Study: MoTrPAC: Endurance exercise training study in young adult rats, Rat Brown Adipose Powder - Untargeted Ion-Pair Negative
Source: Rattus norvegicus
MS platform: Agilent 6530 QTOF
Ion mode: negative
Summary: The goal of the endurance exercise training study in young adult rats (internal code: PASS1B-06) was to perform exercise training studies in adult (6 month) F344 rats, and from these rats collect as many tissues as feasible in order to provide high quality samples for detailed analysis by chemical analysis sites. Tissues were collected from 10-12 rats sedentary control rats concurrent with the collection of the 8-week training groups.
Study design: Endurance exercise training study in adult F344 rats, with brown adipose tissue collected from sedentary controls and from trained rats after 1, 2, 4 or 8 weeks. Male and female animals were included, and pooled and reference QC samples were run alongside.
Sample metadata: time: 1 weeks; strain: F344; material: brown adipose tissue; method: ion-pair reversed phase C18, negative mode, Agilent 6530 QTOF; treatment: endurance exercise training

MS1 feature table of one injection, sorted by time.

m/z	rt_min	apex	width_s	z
685.046	10.55	6.0e3	5	1
656.832	10.55	5.2e3	9	-
316.921	10.55	4.8e3	10	-
509.141	10.55	3.9e3	5	-
883.214	10.55	3.9e3	5	1
594.050	10.55	3.7e3	6	1
231.943	10.55	3.7e3	10	-
1081.382	10.55	3.5e3	4	1
795.261	10.55	3.3e3	5	1
530.037	10.55	3.2e3	5	1
968.190	10.55	3.0e3	5	-
130.944	10.55	2.7e3	9	-
877.196	10.55	2.6e3	4	-
509.072	10.55	2.5e3	6	-
1166.358	10.55	2.5e3	4	-
854.999	10.55	2.1e3	6	-
679.028	10.55	2.0e3	7	-
571.853	10.57	7.6e3	8	-
512.115	10.57	5.9e3	6	1
770.023	10.57	3.7e3	6	-
395.882	10.57	2.3e3	27	-
486.876	10.59	7.0e3	8	-
550.083	10.59	3.2e3	4	-
634.931	10.59	2.7e3	10	-
565.837	10.59	2.6e3	27	-
720.038	10.59	2.4e3	4	-
612.947	10.60	4.4e3	11	1
465.108	10.60	3.8e3	4	-
411.147	10.60	2.8e3	6	-
719.910	10.60	2.7e3	11	-
877.922	10.62	8.0e3	6	-
347.149	10.62	6.1e3	6	-
962.900	10.62	5.7e3	6	-
786.928	10.62	3.4e3	7	1
871.904	10.62	2.2e3	6	-
1159.057	10.64	8.9e3	6	-
782.133	10.64	3.9e3	7	-
1108.003	10.64	3.6e3	6	-
701.950	10.64	3.4e3	6	-
679.968	10.64	3.2e3	6	-
